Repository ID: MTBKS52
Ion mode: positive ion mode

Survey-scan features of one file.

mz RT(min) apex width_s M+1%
601.535 16.13 2.9e1 8 -
223.991 16.13 2.8e1 8 -
555.558 16.13 2.5e1 4 -
357.260 16.13 2.4e1 4 -
525.516 16.13 2.3e1 3 -
102.093 16.13 1.5e1 5 -
526.516 16.14 5.4e1 5 -
111.521 16.14 3.3e1 7 -
510.499 16.14 3.3e1 8 -
112.089 16.14 3.2e1 12 -
684.627 16.14 2.6e1 10 -
696.642 16.14 1.9e1 7 -
582.587 16.15 5.7e1 18 -
602.556 16.15 5.0e1 8 -
630.581 16.15 4.6e1 5 -
567.557 16.15 4.1e1 6 -
665.651 16.15 3.7e1 5 -
642.589 16.15 3.4e1 7 -
700.684 16.15 2.6e1 4 -
142.990 16.15 1.5e1 12 -
747.521 16.15 1.1e1 4 -
475.401 16.15 8.1e0 5 -
184.987 16.16 5.2e1 9 -
638.655 16.16 4.4e1 3 -
498.493 16.16 2.6e1 10 -
652.657 16.17 3.4e1 4 -
537.508 16.17 2.8e1 6 -
716.682 16.17 2.7e1 6 -
562.527 16.18 5.1e1 13 -
662.642 16.18 5.0e1 8 -
650.655 16.18 4.6e1 4 -
674.646 16.18 3.4e1 4 -
570.597 16.18 2.1e1 3 -
619.575 16.19 4.3e1 8 -
508.492 16.19 3.1e1 4 -
643.584 16.19 2.9e1 5 -
689.635 16.19 2.9e1 5 -
102.128 16.19 2.2e1 5 -
573.501 16.19 2.1e1 4 -
577.388 16.19 1.6e1 5 -
750.522 16.19 1.4e1 3 -
524.509 16.19 5.4e1 15 -
616.569 16.19 4.9e1 5 -
690.678 16.19 3.2e1 9 -
637.633 16.19 3.2e1 9 -
525.497 16.19 2.6e1 5 -
506.457 16.19 2.1e1 3 -
112.517 16.19 1.3e1 10 -
666.446 16.19 1.3e1 4 -
725.671 16.19 9.2e0 6 -
650.641 16.20 5.1e1 3 -
621.608 16.20 4.2e1 7 -
626.620 16.20 2.1e1 5 -
339.342 16.20 1.8e1 6 -
617.560 16.21 4.2e1 2 -
182.195 16.21 3.4e1 4 -
182.958 16.21 2.7e1 8 -
708.730 16.21 1.8e1 5 -
112.520 16.21 1.5e1 5 -
284.299 16.21 1.5e1 4 -
583.587 16.22 2.4e1 4 -
170.098 16.22 1.8e1 6 -
714.537 16.22 1.4e1 6 -
616.556 16.23 4.9e1 3 -
605.566 16.23 4.7e1 5 -
536.510 16.23 4.7e1 14 -
565.541 16.23 3.6e1 13 -
541.556 16.23 2.5e1 5 -
627.544 16.23 2.5e1 6 -
384.349 16.23 2.2e1 4 -
658.614 16.24 4.1e1 8 -
645.606 16.24 4.0e1 9 -
572.496 16.24 3.5e1 7 -
530.439 16.24 2.1e1 4 -
674.659 16.24 3.7e1 4 -
700.662 16.24 3.4e1 13 -
537.514 16.24 2.8e1 6 -
558.484 16.24 2.1e1 5 -
112.082 16.24 1.9e1 4 -
623.610 16.25 4.7e1 6 -
631.576 16.25 3.6e1 8 -
539.533 16.25 3.3e1 9 -
672.640 16.25 3.3e1 7 -
146.979 16.25 3.1e1 5 -
534.490 16.25 2.9e1 3 -
584.598 16.25 2.8e1 5 -
438.379 16.25 2.2e1 5 -
171.143 16.25 1.0e1 5 -
609.600 16.26 4.6e1 14 -
139.986 16.26 3.9e1 8 -
496.473 16.26 3.3e1 5 -
520.476 16.26 3.2e1 17 -
560.506 16.26 3.0e1 5 -
313.230 16.26 2.5e1 9 -
740.673 16.26 2.0e1 2 -
763.519 16.26 1.8e1 3 -
511.493 16.26 1.3e1 5 -
513.414 16.26 1.1e1 4 -
699.645 16.26 1.1e1 4 -
664.649 16.27 5.4e1 7 -
